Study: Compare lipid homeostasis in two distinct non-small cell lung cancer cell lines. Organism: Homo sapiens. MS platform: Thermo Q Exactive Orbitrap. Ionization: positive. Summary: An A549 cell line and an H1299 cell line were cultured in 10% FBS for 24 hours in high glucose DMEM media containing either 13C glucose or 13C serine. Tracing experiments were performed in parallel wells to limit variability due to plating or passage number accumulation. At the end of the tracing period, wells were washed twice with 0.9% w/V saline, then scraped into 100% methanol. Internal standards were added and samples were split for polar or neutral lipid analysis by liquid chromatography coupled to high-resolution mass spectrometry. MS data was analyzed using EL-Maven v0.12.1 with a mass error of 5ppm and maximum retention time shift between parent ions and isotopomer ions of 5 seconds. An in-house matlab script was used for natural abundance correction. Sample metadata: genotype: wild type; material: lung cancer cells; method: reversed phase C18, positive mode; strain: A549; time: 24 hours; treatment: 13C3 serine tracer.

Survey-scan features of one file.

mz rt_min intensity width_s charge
579.5345 14.41 1.5e7 6 1
753.4278 14.50 2.8e8 6 1
758.3821 14.50 9.2e7 6 1
844.6788 14.50 1.2e7 10 1
774.3560 14.50 9.8e6 6 1
840.3857 14.50 4.3e6 6 1
866.6607 14.50 3.3e6 10 1
818.7178 14.57 7.0e6 9 -
819.7219 14.59 7.9e6 9 1
870.6948 14.60 1.0e7 12 1
645.5424 14.60 7.7e6 9 1
640.5873 14.60 5.2e6 9 1
605.5501 14.62 3.6e6 10 1
829.7167 14.67 3.5e6 10 1
650.6357 14.69 6.2e6 7 1
690.6282 14.69 4.5e6 7 1
648.6291 14.69 2.9e6 7 -
967.8808 14.70 1.2e7 7 1
1266.1327 14.91 3.5e6 7 1
1424.3925 15.17 3.7e6 16 1
843.7316 15.20 4.8e6 10 1
634.6403 15.26 2.9e7 6 1
674.6327 15.26 2.2e7 8 1
652.6508 15.26 1.4e7 6 1
632.6338 15.26 1.3e7 6 -
672.6261 15.26 1.1e7 8 -
633.6371 15.26 1.1e7 7 -
673.6294 15.26 8.7e6 6 -
650.6441 15.26 6.3e6 6 -
651.6475 15.26 5.0e6 6 -
642.6029 15.45 4.6e6 8 1
647.5582 15.46 1.3e7 8 1
341.3046 15.46 3.7e6 8 1
607.5656 15.48 1.6e7 8 1
781.4590 15.58 1.1e8 7 1
786.4138 15.58 4.0e7 7 1
802.3875 15.58 4.9e6 7 1
872.7101 15.59 7.9e6 16 1
365.1051 15.61 1.5e7 254 -
898.7262 15.68 5.9e6 13 1
